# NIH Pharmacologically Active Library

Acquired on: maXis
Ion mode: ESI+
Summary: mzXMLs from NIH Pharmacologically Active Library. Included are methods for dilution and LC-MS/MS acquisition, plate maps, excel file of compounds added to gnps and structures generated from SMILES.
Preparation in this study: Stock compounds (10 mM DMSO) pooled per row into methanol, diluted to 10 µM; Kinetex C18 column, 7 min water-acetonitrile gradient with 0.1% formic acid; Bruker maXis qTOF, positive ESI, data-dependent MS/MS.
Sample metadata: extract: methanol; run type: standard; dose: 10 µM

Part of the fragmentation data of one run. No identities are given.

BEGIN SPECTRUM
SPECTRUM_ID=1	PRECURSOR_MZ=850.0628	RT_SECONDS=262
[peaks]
* "808.0044","100"
* "292.9069","40"
* "172.1258","35"
* "719.8362","33"
* "513.2943","32"
* "628.4290","32"
* "669.9091","32"
* "140.8612","31"
* "273.1022","31"
* "279.0746","31"
END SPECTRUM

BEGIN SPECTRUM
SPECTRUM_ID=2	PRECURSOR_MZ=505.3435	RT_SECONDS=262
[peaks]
* "132.0853","100"
* "177.1150","84"
* "323.0905","82"
* "379.3560","79"
* "187.1134","75"
* "172.1051","72"
* "402.2204","70"
* "232.9619","67"
* "451.3674","67"
* "454.3237","67"
END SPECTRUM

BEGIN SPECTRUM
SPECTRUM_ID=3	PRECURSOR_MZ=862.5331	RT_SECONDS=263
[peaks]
* "286.1635","100"
* "556.8183","28"
* "287.1674","26"
* "116.0674","23"
* "158.1192","23"
* "249.8590","23"
* "116.1081","23"
* "475.1443","23"
* "364.7952","22"
* "101.0305","21"
END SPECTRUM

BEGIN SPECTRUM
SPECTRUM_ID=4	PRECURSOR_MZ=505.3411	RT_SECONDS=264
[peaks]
* "192.1124","100"
* "245.0784","88"
* "224.1168","83"
* "186.0887","80"
* "212.1425","80"
* "440.1696","80"
* "174.0560","79"
* "460.3895","79"
* "115.0470","74"
* "403.0796","73"
END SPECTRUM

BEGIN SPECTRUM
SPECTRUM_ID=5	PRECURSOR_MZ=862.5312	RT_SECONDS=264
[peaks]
* "286.1660","100"
* "129.0538","50"
* "116.1068","45"
* "287.1758","30"
* "171.0677","24"
* "140.1066","21"
* "101.0226","21"
* "570.7928","20"
* "576.6804","20"
* "130.0598","20"
END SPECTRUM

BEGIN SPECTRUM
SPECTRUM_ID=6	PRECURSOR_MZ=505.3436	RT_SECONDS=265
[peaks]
* "98.0599","100"
* "230.8494","95"
* "350.8809","78"
* "298.9844","75"
* "370.8797","75"
* "388.9992","75"
* "331.2117","71"
* "358.9157","71"
* "399.0217","68"
* "486.7105","68"
END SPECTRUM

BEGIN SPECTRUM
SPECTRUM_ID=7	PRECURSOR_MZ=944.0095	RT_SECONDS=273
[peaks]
* "944.0015","100"
* "250.1840","50"
* "635.9755","43"
* "510.3990","42"
* "554.9129","39"
* "287.1753","35"
* "752.6465","34"
* "124.9004","33"
* "251.1157","32"
* "732.7197","31"
END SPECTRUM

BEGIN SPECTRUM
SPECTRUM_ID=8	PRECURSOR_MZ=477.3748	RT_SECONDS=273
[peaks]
* "250.1777","100"
* "251.1295","16"
* "352.1120","15"
* "353.0762","13"
* "252.1449","12"
* "251.2032","12"
* "284.1613","12"
* "251.1829","11"
* "320.2027","11"
* "180.0992","11"
END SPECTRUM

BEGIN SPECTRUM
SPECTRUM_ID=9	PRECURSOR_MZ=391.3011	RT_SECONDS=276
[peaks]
* "100.0761","100"
* "132.0830","48"
* "289.2263","45"
* "147.9836","36"
* "268.1747","34"
* "91.0562","32"
* "105.1037","30"
* "286.2170","30"
* "287.2395","29"
* "105.0681","27"
END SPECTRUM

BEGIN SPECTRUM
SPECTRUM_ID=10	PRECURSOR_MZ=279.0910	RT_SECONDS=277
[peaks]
* "145.0235","100"
* "183.0421","45"
* "259.0852","39"
* "182.0301","36"
* "236.1409","35"
* "191.0460","33"
* "239.0636","33"
* "195.8765","32"
* "218.0494","31"
* "161.0886","30"
END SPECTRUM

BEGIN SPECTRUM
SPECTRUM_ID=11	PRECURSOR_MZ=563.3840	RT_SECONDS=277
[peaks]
* "563.3804","100"
* "182.8204","12"
* "359.1380","11"
* "154.0216","10"
* "177.1228","10"
* "430.1261","9"
* "201.0833","8"
* "360.8637","8"
* "297.1253","8"
* "375.9137","8"
END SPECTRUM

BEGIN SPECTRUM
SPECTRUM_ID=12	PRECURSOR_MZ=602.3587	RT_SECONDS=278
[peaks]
* "250.1768","100"
* "135.0039","17"
* "160.1301","17"
* "251.1791","16"
* "376.1634","16"
* "193.8650","15"
* "495.8948","15"
* "359.9871","14"
* "579.5938","14"
* "321.1757","13"
END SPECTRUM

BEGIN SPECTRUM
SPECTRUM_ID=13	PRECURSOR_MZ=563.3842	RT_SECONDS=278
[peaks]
* "563.3766","100"
* "250.1739","7"
* "432.8176","5"
* "375.1849","5"
* "224.1016","4"
* "515.9990","4"
* "409.8925","4"
* "313.2076","4"
* "386.0372","4"
* "274.9836","4"
END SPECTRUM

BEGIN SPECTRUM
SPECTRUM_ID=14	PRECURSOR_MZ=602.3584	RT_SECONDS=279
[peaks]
* "375.1503","100"
* "250.1791","98"
* "251.1776","92"
* "495.3279","48"
* "126.8924","44"
* "376.1538","43"
* "220.9338","42"
* "292.9037","39"
* "471.1010","38"
* "526.1301","35"
END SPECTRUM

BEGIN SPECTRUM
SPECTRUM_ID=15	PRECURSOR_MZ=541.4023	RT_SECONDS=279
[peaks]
* "395.4767","100"
* "168.9939","68"
* "186.9311","55"
* "372.1302","54"
* "395.2972","51"
* "155.1129","49"
* "234.8948","44"
* "117.0924","41"
* "321.8824","41"
* "386.9684","41"
END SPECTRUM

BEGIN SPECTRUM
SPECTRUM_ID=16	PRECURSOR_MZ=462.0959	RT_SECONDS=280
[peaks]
* "283.0636","100"
* "268.0403","36"
* "138.0115","33"
* "285.0605","33"
* "121.0652","27"
* "163.0053","26"
* "284.0675","22"
* "270.0380","17"
* "140.0087","15"
* "192.0310","15"
END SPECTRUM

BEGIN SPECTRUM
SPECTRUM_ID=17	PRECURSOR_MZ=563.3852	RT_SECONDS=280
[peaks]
* "542.9619","100"
* "445.2024","72"
* "213.1086","69"
* "249.1484","68"
* "114.1010","67"
* "309.0371","64"
* "345.2184","64"
* "499.8206","64"
* "478.5646","61"
* "105.9726","59"
END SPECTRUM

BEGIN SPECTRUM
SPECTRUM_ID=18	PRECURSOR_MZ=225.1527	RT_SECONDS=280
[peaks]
* "195.0994","100"
* "149.1009","52"
* "121.1018","49"
* "171.1035","42"
* "111.0790","35"
* "90.0098","33"
* "210.1237","33"
* "101.9482","32"
* "192.1397","32"
* "156.0791","31"
END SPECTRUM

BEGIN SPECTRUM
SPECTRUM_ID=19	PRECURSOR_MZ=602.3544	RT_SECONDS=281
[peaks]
* "250.1778","100"
* "375.1476","55"
* "376.1619","43"
* "251.1897","27"
* "115.1429","24"
* "249.1421","22"
* "145.1116","22"
* "136.0767","21"
* "301.1390","21"
* "245.1123","20"
END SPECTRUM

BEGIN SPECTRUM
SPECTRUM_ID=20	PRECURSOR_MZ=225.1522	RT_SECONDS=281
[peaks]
* "177.0954","100"
* "210.1236","85"
* "168.0808","42"
* "109.0641","37"
* "195.1006","37"
* "149.0958","33"
* "211.1321","33"
* "178.0947","31"
* "131.0854","27"
* "103.0570","27"
END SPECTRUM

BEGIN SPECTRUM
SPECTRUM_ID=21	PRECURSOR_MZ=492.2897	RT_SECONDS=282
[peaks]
* "343.1959","100"
* "344.1991","79"
* "147.0611","46"
* "110.8631","32"
* "261.3129","32"
* "203.0717","31"
* "377.1884","30"
* "97.0730","27"
* "163.1209","27"
* "350.3665","26"
END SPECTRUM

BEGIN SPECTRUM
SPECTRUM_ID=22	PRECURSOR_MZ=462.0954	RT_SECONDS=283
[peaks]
* "283.0651","100"
* "121.0645","58"
* "163.0049","53"
* "362.2623","42"
* "266.1773","35"
* "299.2218","32"
* "332.1213","31"
* "360.2214","29"
* "138.0090","29"
* "256.0663","29"
END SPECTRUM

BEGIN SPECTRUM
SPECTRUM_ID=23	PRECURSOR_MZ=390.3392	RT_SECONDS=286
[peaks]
* "149.0257","100"
* "233.1830","35"
* "277.1394","30"
* "341.2249","28"
* "170.0717","27"
* "177.1307","27"
* "150.0290","27"
* "333.1483","26"
* "263.1271","26"
* "373.2249","25"
END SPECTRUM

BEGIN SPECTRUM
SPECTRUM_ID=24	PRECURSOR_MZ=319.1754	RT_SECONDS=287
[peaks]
* "233.0951","100"
* "220.0891","81"
* "215.0863","79"
* "219.0814","75"
* "290.1311","67"
* "205.0983","56"
* "248.0816","53"
* "234.0990","52"
* "218.0712","45"
* "261.0916","45"
END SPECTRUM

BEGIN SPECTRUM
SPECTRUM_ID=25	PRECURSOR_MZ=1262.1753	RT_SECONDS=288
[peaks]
* "341.1497","100"
* "342.1675","72"
* "359.1596","63"
* "943.9843","43"
* "944.9975","39"
* "758.0178","34"
* "382.2765","33"
* "189.0430","31"
* "1241.1057","30"
* "508.8893","28"
END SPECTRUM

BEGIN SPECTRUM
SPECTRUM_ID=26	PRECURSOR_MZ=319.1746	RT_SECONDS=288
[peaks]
* "261.0928","100"
* "219.0786","48"
* "233.0971","40"
* "145.0637","39"
* "290.1288","36"
* "215.0868","35"
* "181.9309","33"
* "205.1011","32"
* "108.9145","31"
* "170.9686","31"
END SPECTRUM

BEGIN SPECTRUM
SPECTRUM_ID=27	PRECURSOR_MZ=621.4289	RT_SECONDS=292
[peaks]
* "158.9636","100"
* "487.4964","98"
* "473.7178","88"
* "331.1933","87"
* "617.4907","87"
* "351.0148","85"
* "496.8658","85"
* "505.3396","85"
* "219.9910","83"
* "452.8398","83"
END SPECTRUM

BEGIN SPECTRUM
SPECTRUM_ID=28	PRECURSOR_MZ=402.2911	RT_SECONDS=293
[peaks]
* "230.1380","100"
* "174.0754","83"
* "286.1984","43"
* "102.0547","33"
* "173.8823","31"
* "175.0799","30"
* "228.9570","28"
* "263.9057","28"
* "84.8663","26"
* "205.0395","25"
END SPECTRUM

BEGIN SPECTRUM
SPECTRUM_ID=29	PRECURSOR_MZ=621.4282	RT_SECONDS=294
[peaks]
* "389.2541","100"
* "488.4680","64"
* "512.5054","60"
* "438.8504","59"
* "155.0657","57"
* "259.8958","57"
* "282.1151","56"
* "338.8249","56"
* "439.8432","55"
* "601.4975","55"
END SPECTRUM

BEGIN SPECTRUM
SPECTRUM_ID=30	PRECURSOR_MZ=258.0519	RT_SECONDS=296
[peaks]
* "187.0363","100"
* "229.0497","74"
* "183.0446","44"
* "155.0518","43"
* "157.0331","42"
* "131.0497","36"
* "188.0390","34"
* "111.0182","29"
* "103.0582","26"
* "146.9250","25"
END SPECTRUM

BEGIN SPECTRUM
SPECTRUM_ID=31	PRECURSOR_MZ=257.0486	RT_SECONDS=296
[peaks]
* "229.0495","100"
* "187.0397","92"
* "159.0428","64"
* "215.0303","64"
* "183.0411","59"
* "161.0591","44"
* "131.0460","42"
* "103.0553","34"
* "230.0547","33"
* "48.0216","29"
END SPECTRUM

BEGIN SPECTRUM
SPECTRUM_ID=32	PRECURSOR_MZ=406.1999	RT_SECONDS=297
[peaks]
* "100.1128","100"
* "254.1160","50"
* "178.0772","44"
* "179.0858","42"
* "252.0959","39"
* "241.0985","38"
* "256.1237","38"
* "297.1304","36"
* "253.1025","31"
* "295.2040","31"
END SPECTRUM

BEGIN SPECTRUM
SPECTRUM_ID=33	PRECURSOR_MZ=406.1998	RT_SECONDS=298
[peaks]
* "100.1131","100"
* "253.1001","55"
* "254.1085","45"
* "178.0768","41"
* "297.1215","36"
* "219.0808","34"
* "279.1181","30"
* "406.1953","28"
* "201.0335","26"
* "179.0752","25"
END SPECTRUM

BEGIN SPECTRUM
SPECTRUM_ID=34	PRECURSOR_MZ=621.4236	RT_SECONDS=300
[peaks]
* "621.4240","100"
* "619.3896","83"
* "358.0528","33"
* "349.8824","32"
* "124.0811","31"
* "173.1380","31"
* "501.0764","30"
* "182.9605","28"
* "496.2231","28"
* "531.0859","28"
END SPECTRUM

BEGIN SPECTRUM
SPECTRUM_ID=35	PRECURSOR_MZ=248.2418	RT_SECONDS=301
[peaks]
* "106.0681","100"
* "198.9527","47"
* "240.0937","44"
* "231.1035","43"
* "192.1646","40"
* "164.1164","17"
* "174.9865","11"
END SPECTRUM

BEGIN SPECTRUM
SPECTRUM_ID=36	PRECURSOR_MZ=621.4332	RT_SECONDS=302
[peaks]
* "619.4075","100"
* "105.0058","74"
* "182.9874","71"
* "437.1761","63"
* "513.9214","61"
* "188.1412","58"
* "519.2955","58"
* "564.3200","58"
* "470.4402","57"
* "134.9253","56"
END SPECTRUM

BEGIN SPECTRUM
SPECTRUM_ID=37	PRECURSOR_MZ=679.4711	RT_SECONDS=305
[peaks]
* "679.4641","100"
* "289.1686","27"
* "614.3393","25"
* "168.0868","21"
* "247.0855","21"
* "516.4464","21"
* "595.8680","21"
* "229.0896","20"
* "459.0359","19"
* "641.3823","19"
END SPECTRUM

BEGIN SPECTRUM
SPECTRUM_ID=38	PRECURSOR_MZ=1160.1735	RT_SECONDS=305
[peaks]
* "239.1621","100"
* "943.9893","44"
* "133.9629","41"
* "158.0190","34"
* "226.9498","34"
* "237.1727","31"
* "241.0689","29"
* "621.2302","29"
* "237.1111","27"
* "239.1018","27"
END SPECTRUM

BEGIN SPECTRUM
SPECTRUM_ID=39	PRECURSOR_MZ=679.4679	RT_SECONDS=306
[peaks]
* "679.4590","100"
* "528.3740","13"
* "224.8799","11"
* "133.0868","11"
* "468.8056","11"
* "179.0831","10"
* "418.2393","9"
* "468.0647","9"
* "451.8115","9"
* "268.9347","8"
END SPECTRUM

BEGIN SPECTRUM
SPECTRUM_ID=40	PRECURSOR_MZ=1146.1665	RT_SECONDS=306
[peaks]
* "943.9948","100"
* "225.1451","98"
* "609.7606","38"
* "769.1883","34"
* "223.1343","32"
* "223.1611","31"
* "659.8203","30"
* "413.5028","28"
* "107.9632","27"
* "330.1693","26"
END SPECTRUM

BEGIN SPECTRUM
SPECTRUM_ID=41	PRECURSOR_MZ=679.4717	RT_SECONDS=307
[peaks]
* "676.7829","100"
* "304.1303","94"
* "593.0826","92"
* "342.1300","90"
* "389.2415","86"
* "610.1190","84"
* "190.9744","82"
* "212.1334","82"
* "301.2632","80"
* "422.7978","80"
END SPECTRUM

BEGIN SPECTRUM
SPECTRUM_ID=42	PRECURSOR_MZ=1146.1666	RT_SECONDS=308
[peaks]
* "944.0060","100"
* "225.1492","45"
* "419.1920","35"
* "1023.4171","30"
* "914.2809","29"
* "324.9102","28"
* "225.1783","24"
* "561.2791","22"
* "755.6470","22"
* "907.6980","21"
END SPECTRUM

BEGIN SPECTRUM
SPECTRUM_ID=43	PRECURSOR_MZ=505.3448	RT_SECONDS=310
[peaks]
* "380.0072","100"
* "221.1289","90"
* "233.1926","86"
* "292.9953","85"
* "375.2269","85"
* "301.9682","81"
* "210.0398","78"
* "260.8463","72"
* "220.0529","71"
* "134.0919","69"
END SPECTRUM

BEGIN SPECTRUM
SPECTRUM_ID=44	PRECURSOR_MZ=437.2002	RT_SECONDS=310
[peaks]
* "303.1186","100"
* "115.9001","93"
* "52.0672","90"
* "284.0101","87"
* "225.0766","86"
* "121.0929","84"
* "298.0692","80"
* "429.0078","79"
* "164.8793","77"
* "229.9941","77"
END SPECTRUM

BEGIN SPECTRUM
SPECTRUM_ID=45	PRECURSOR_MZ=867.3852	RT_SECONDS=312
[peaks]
* "453.1662","100"
* "454.1716","36"
* "455.1698","12"
* "456.1715","7"
* "390.9405","5"
* "370.9408","5"
* "437.1792","5"
* "412.2368","5"
* "644.6174","4"
* "431.8159","4"
END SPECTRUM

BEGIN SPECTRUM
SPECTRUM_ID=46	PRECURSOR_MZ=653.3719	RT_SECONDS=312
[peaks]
* "437.1952","100"
* "438.1949","41"
* "288.9318","12"
* "521.1474","10"
* "651.4115","10"
* "61.9504","9"
* "157.0623","9"
* "441.2803","9"
* "506.0155","9"
* "297.0704","9"
END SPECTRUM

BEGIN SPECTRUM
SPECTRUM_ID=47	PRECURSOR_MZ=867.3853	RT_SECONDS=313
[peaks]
* "453.1667","100"
* "454.1714","40"
* "455.1691","25"
* "437.1918","9"
* "453.1028","8"
* "399.9963","8"
* "796.7542","8"
* "367.1635","7"
* "255.2454","7"
* "288.9286","6"
END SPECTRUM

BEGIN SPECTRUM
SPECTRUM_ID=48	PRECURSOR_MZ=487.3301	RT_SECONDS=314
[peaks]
* "199.0313","100"
* "399.0973","96"
* "445.2876","96"
* "422.7941","94"
* "212.0728","93"
* "429.8292","93"
* "273.0728","91"
* "282.0284","78"
* "403.1911","78"
* "472.3028","68"
END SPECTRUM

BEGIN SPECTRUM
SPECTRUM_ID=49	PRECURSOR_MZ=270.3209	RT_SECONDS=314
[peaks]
* "158.1907","100"
* "156.1731","35"
* "107.0842","22"
* "155.0945","21"
* "60.0849","20"
* "164.0500","20"
* "182.0920","19"
* "194.0952","18"
* "116.0481","17"
* "135.0784","17"
END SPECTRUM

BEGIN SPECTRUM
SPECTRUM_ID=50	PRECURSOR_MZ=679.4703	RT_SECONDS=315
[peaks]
* "677.4528","100"
* "312.1730","80"
* "344.2060","77"
* "289.1688","63"
* "214.9168","57"
* "497.2078","55"
* "402.0887","54"
* "420.1748","54"
* "438.1982","54"
* "620.1249","52"
END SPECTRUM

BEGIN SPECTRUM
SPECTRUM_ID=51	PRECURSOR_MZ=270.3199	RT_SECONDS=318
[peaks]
* "137.0945","100"
* "158.1915","91"
* "138.1391","61"
* "134.9529","60"
* "91.0608","59"
* "138.9613","59"
* "156.0685","59"
* "162.8844","57"
* "109.0930","56"
* "154.0660","56"
END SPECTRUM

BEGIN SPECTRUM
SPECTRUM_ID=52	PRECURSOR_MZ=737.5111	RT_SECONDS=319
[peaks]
* "176.0674","100"
* "165.8852","94"
* "412.0869","88"
* "458.8735","88"
* "472.7952","86"
* "232.0936","80"
* "543.3183","78"
* "371.1436","74"
* "226.9466","73"
* "320.1810","73"
END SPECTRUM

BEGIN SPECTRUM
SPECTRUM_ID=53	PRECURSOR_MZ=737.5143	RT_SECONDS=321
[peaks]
* "435.8367","100"
* "393.2299","98"
* "443.7627","92"
* "398.8144","90"
* "319.8500","87"
* "363.2189","87"
* "453.8227","87"
* "195.0333","85"
* "412.4951","81"
* "503.5468","81"
END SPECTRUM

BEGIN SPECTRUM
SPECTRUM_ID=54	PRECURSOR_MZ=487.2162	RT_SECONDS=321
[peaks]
* "402.1595","100"
* "360.1125","61"
* "244.0558","54"
* "403.1454","49"
* "487.2089","40"
* "445.1631","38"
* "200.0374","38"
* "404.0901","34"
* "446.1586","33"
* "404.1279","32"
END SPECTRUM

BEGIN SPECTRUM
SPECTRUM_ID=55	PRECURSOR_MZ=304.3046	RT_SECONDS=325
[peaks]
* "212.2366","100"
* "91.0545","59"
* "212.1972","31"
* "249.1954","27"
* "252.9893","27"
* "166.0751","26"
* "233.0833","25"
* "175.1260","24"
* "164.0831","22"
* "213.1115","22"
END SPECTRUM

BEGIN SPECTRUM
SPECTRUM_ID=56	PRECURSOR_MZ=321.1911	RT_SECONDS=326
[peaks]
* "161.0963","100"
* "249.0897","45"
* "133.0643","41"
* "107.0491","36"
* "248.0822","29"
* "146.0733","28"
* "147.0775","27"
* "132.0568","26"
* "145.0650","23"
* "231.0805","19"
END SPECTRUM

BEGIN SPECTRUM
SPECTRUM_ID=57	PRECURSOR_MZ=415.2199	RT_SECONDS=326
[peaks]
* "119.0859","100"
* "133.0648","85"
* "320.2587","58"
* "120.0883","46"
* "412.3198","37"
* "300.1965","33"
* "103.0569","27"
* "283.9900","27"
* "325.8541","26"
* "320.8580","24"
END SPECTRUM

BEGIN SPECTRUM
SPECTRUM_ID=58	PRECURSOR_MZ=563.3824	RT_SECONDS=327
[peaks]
* "563.3773","100"
* "395.9736","38"
* "221.0193","35"
* "130.8961","33"
* "275.1252","33"
* "342.2218","32"
* "327.0552","28"
* "175.1337","28"
* "374.0403","28"
* "397.1309","28"
END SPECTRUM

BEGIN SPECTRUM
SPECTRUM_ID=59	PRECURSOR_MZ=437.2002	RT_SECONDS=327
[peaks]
* "437.1953","100"
* "303.1277","44"
* "163.0291","35"
* "133.0643","32"
* "151.0815","32"
* "275.1383","32"
* "105.0709","32"
* "273.2532","31"
* "208.0426","30"
* "101.9486","29"
END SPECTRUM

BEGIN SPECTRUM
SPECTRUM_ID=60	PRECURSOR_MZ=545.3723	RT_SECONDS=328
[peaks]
* "545.3641","100"
* "320.1916","34"
* "347.8149","32"
* "421.3049","29"
* "457.4036","29"
* "395.9814","28"
* "238.0038","26"
* "265.9236","25"
* "542.8497","25"
* "170.1209","23"
END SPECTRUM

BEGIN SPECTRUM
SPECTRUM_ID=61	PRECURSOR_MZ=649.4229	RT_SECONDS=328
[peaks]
* "99.0408","100"
* "216.9079","96"
* "504.3910","96"
* "322.8431","90"
* "353.1505","88"
* "303.9113","87"
* "284.1609","85"
* "371.7726","79"
* "348.9368","77"
* "179.0508","73"
END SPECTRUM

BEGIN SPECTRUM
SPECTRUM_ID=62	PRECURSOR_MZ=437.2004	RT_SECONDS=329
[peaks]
* "437.1943","100"
* "374.1289","54"
* "133.0683","44"
* "252.0056","44"
* "188.9772","42"
* "303.1102","41"
* "279.0278","41"
* "175.0100","40"
* "323.1545","40"
* "133.0155","39"
END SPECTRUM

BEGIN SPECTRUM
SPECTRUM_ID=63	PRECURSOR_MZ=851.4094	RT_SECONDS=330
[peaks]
* "437.1942","100"
* "438.1862","68"
* "808.0072","60"
* "304.1058","51"
* "404.0901","50"
* "485.9856","50"
* "317.1682","49"
* "133.9813","47"
* "572.3093","46"
* "236.9580","45"
END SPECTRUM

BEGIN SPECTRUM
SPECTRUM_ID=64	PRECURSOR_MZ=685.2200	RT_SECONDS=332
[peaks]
* "354.0916","100"
* "298.0420","41"
* "614.6551","31"
* "353.1442","30"
* "452.8610","30"
* "300.0205","27"
* "135.0779","26"
* "301.0456","26"
* "315.9680","26"
* "375.1191","26"
END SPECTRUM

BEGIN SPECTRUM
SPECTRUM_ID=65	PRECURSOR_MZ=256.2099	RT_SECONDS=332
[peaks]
* "171.1047","100"
* "156.0813","38"
* "184.1107","32"
* "149.9487","18"
* "214.1703","17"
* "172.1118","16"
* "161.8523","16"
* "222.1512","14"
* "103.0529","14"
* "170.0915","13"
END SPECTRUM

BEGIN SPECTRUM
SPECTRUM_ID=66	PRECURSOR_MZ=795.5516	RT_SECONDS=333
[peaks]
* "795.5447","100"
* "225.1127","24"
* "451.6507","23"
* "189.0486","22"
* "594.9650","21"
* "593.3156","18"
* "288.9657","18"
* "453.7722","18"
* "672.6939","18"
* "226.9589","17"
END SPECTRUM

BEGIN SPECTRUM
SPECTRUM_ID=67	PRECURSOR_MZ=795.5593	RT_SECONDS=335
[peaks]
* "267.1164","100"
* "209.9275","98"
* "466.8338","96"
* "216.9229","92"
* "281.1198","92"
* "307.8486","92"
* "502.8150","92"
* "197.0258","90"
* "242.9236","90"
* "550.8089","90"
END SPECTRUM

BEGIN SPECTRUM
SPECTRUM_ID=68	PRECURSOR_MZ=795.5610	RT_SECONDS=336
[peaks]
* "308.9213","100"
* "699.9980","93"
* "526.7504","90"
* "686.4523","81"
* "301.1415","73"
* "323.1616","73"
* "406.2052","73"
* "566.7236","73"
* "748.4583","69"
* "589.7135","68"
END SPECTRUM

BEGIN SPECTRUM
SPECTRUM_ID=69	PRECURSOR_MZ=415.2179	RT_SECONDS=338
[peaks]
* "133.0633","100"
* "103.0556","22"
* "135.0963","19"
* "179.1495","18"
* "134.0708","17"
* "105.0762","15"
* "283.2624","15"
* "70.9853","13"
* "330.8672","13"
* "129.0696","13"
END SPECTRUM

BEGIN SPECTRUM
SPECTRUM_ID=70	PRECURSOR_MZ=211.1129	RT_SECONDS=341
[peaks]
* "98.9843","100"
* "136.9377","55"
* "169.0738","44"
* "168.9703","43"
* "107.0159","42"
* "171.1036","40"
* "165.0685","32"
* "185.9226","31"
* "183.0356","25"
* "181.0833","23"
END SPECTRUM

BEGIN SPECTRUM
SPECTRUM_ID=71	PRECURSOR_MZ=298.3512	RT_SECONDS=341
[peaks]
* "158.1911","100"
* "186.2181","98"
* "109.1034","50"
* "172.0787","45"
* "170.0898","41"
* "210.1378","41"
* "107.0982","40"
* "117.0578","40"
* "158.9283","40"
* "262.0368","39"
END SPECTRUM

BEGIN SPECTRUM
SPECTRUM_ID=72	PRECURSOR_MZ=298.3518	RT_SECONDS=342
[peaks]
* "174.1316","100"
* "186.2247","98"
* "161.1187","96"
* "211.0939","94"
* "180.0322","88"
* "144.9317","86"
* "184.2141","82"
* "156.0809","80"
* "135.0454","76"
* "158.1940","76"
END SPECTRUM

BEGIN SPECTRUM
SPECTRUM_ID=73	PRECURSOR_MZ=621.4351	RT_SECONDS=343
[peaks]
* "277.0763","100"
* "540.8068","92"
* "595.8772","87"
* "289.1345","85"
* "69.0909","84"
* "429.1190","80"
* "222.8903","77"
* "190.9330","75"
* "293.0360","69"
* "324.9780","69"
END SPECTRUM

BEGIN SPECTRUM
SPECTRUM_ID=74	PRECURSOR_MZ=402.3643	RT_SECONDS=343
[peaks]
* "283.2618","100"
* "283.3229","46"
* "284.2606","39"
* "218.8999","26"
* "129.9846","25"
* "365.7076","23"
* "271.0502","23"
* "177.8730","21"
* "259.7448","21"
* "322.2642","20"
END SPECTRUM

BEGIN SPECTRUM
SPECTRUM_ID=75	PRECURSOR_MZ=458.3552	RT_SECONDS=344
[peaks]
* "342.2638","100"
* "230.1396","72"
* "158.1179","39"
* "288.2029","39"
* "286.1982","33"
* "287.2039","31"
* "172.1373","30"
* "254.1903","23"
* "129.0876","23"
* "196.1104","23"
END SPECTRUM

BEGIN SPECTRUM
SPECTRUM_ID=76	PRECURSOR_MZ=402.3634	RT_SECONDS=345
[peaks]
* "283.2657","100"
* "254.1524","64"
* "329.1788","62"
* "304.2830","52"
* "333.1592","48"
* "210.9552","47"
* "320.2275","47"
* "174.1291","45"
* "341.1588","43"
* "224.1997","42"
END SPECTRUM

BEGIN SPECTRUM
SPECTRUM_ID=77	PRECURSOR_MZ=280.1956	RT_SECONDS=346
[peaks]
* "224.1299","100"
* "150.0934","60"
* "195.0920","40"
* "152.1082","34"
* "136.1122","27"
* "151.0934","22"
* "225.1262","22"
* "177.0751","19"
* "136.0842","16"
* "123.0677","14"
END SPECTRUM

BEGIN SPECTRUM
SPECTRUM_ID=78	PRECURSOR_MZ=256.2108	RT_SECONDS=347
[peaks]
* "171.1018","100"
* "156.0785","59"
* "172.1179","55"
* "184.1128","54"
* "140.0027","43"
* "116.0609","40"
* "129.0696","39"
* "186.0911","37"
* "170.9216","36"
* "198.1168","36"
END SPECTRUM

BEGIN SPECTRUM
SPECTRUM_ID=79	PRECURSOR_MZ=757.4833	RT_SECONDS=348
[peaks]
* "757.4734","100"
* "407.1804","29"
* "200.1023","24"
* "372.6676","22"
* "524.8112","21"
* "142.0613","20"
* "735.9446","20"
* "359.2963","19"
* "378.3059","19"
* "288.9114","18"
END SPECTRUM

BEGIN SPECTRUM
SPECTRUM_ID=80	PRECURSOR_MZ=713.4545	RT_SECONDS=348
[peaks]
* "713.4451","100"
* "407.1898","7"
* "225.0110","7"
* "710.0549","7"
* "408.1909","7"
* "354.9484","7"
* "111.0412","6"
* "155.0682","6"
* "184.0198","6"
* "454.1112","6"
END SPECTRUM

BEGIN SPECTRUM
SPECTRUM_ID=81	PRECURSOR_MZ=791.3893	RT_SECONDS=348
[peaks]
* "407.1837","100"
* "408.1891","44"
* "409.1882","11"
* "120.9835","11"
* "466.1631","9"
* "719.3662","8"
* "386.4006","8"
* "519.2634","8"
* "409.8277","8"
* "216.0706","8"
END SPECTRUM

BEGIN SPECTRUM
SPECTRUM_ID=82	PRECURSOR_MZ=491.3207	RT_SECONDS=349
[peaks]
* "235.1662","100"
* "257.1492","90"
* "287.1246","54"
* "173.0121","51"
* "249.1922","47"
* "402.1642","45"
* "244.0539","43"
* "389.2107","40"
* "295.8640","40"
* "246.0759","39"
END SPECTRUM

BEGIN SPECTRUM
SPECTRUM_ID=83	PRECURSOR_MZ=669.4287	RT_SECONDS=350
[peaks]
* "171.0647","100"
* "199.0872","87"
* "362.1198","63"
* "358.3838","62"
* "359.2245","58"
* "186.0910","57"
* "183.1003","55"
* "259.1230","53"
* "422.3354","53"
* "331.1587","52"
END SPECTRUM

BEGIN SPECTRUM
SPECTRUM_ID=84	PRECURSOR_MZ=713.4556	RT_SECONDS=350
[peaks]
* "579.2629","100"
* "419.1877","89"
* "280.9294","88"
* "295.9222","86"
* "411.0938","86"
* "415.1674","72"
* "465.1709","72"
* "292.8829","70"
* "619.7230","67"
* "287.1482","65"
END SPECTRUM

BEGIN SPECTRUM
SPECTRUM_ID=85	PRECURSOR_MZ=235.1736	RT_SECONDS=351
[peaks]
* "179.1074","100"
* "119.0845","44"
* "135.0763","29"
* "163.0776","24"
* "189.1060","23"
* "135.0502","23"
* "177.1255","21"
* "138.0690","21"
* "117.0687","20"
* "133.0667","19"
END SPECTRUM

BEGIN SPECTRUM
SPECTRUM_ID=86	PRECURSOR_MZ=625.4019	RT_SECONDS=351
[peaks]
* "623.4299","100"
* "385.8416","86"
* "584.8235","84"
* "183.1016","77"
* "258.9566","77"
* "316.1768","77"
* "215.0860","74"
* "617.3524","73"
* "623.2113","73"
* "246.0230","70"
END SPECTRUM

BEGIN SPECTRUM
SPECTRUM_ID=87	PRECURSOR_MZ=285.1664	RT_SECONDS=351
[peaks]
* "173.0378","100"
* "147.1158","36"
* "174.0399","16"
* "147.1360","14"
* "107.0819","14"
* "104.0677","13"
* "95.0500","12"
* "96.0560","12"
* "129.0742","12"
* "132.0923","12"
END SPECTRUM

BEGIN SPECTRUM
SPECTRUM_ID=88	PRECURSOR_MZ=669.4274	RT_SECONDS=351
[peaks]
* "669.4193","100"
* "457.1915","28"
* "205.1023","27"
* "133.0707","26"
* "441.2511","26"
* "563.8046","26"
* "390.0949","25"
* "667.3904","25"
* "305.1725","22"
* "389.2738","22"
END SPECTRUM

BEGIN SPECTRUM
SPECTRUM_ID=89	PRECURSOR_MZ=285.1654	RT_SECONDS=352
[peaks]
* "173.0369","100"
* "147.1139","52"
* "198.1260","42"
* "223.9050","30"
* "222.9203","27"
* "186.1292","26"
* "212.1470","25"
* "158.0766","24"
* "174.0355","23"
* "171.1039","22"
END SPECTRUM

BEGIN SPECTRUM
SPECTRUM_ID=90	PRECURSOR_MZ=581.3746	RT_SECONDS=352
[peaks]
* "172.0692","100"
* "421.3220","95"
* "400.1077","84"
* "331.1749","80"
* "200.1080","79"
* "202.1063","79"
* "471.2608","79"
* "266.0150","75"
* "155.0708","71"
* "260.1270","71"
END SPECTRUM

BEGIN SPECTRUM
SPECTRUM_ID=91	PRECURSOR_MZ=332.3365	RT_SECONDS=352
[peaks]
* "219.0400","100"
* "240.2651","57"
* "149.0945","44"
* "187.0163","41"
* "121.0592","40"
* "332.3359","35"
* "121.1062","29"
* "103.0550","27"
* "109.0079","27"
* "109.0599","24"
END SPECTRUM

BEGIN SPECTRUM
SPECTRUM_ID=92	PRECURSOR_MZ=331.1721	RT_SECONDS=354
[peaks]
* "219.0442","100"
* "240.2683","85"
* "127.0145","80"
* "147.0817","74"
* "122.0761","59"
* "187.0161","57"
* "121.0732","43"
* "149.0886","39"
* "220.0411","39"
* "150.1046","32"
END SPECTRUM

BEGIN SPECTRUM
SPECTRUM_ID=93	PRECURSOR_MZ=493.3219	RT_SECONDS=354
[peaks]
* "315.1441","100"
* "171.0657","98"
* "382.2025","98"
* "387.1599","92"
* "334.4137","89"
* "236.0338","87"
* "133.9859","79"
* "249.9594","78"
* "420.2724","78"
* "52.9209","75"
END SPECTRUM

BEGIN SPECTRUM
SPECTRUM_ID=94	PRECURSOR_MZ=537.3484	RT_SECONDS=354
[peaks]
* "537.3442","100"
* "111.0391","36"
* "156.0661","22"
* "220.9306","20"
* "434.4916","19"
* "225.8746","18"
* "372.1491","18"
* "156.9749","18"
* "315.1476","17"
* "535.3577","16"
END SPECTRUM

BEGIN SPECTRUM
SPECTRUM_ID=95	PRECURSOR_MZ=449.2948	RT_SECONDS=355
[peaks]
* "313.8840","100"
* "106.0730","98"
* "159.0690","88"
* "161.9941","88"
* "273.9876","86"
* "356.1381","86"
* "273.0166","84"
* "385.1302","84"
* "256.0470","83"
* "258.0669","83"
END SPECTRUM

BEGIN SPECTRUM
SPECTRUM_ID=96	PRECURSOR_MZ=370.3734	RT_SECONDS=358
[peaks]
* "142.1591","100"
* "100.1125","40"
* "143.1617","16"
* "202.1817","15"
* "144.1675","5"
* "155.0060","5"
* "121.1410","4"
* "203.9180","4"
* "142.1157","4"
* "140.1486","4"
END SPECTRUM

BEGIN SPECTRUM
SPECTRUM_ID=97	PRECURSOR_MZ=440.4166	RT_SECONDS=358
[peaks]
* "283.2629","100"
* "340.3200","70"
* "341.3238","29"
* "284.2638","27"
* "102.0912","22"
* "128.1057","14"
* "300.2914","13"
* "184.1655","7"
* "342.3246","7"
* "79.9453","6"
END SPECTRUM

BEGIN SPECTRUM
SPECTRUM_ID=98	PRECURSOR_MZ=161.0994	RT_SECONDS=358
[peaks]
* "145.0646","100"
* "131.0493","93"
* "146.0717","89"
* "128.0609","49"
* "103.0544","37"
* "117.0713","29"
* "48.9514","29"
* "107.0508","27"
* "105.0696","26"
* "132.0612","26"
END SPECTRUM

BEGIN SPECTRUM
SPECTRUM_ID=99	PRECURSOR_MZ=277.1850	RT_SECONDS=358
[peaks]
* "235.1627","100"
* "179.1066","84"
* "131.0876","75"
* "217.1572","75"
* "159.1125","74"
* "222.1134","68"
* "105.0423","46"
* "177.1040","43"
* "105.0720","42"
* "107.0920","42"
END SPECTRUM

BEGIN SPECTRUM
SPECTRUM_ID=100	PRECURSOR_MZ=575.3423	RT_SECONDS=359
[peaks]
* "299.1589","100"
* "129.9619","22"
* "400.2224","22"
* "489.0306","21"
* "352.1003","20"
* "300.1506","20"
* "449.1114","19"
* "573.4283","18"
* "193.0564","18"
* "315.1544","18"
END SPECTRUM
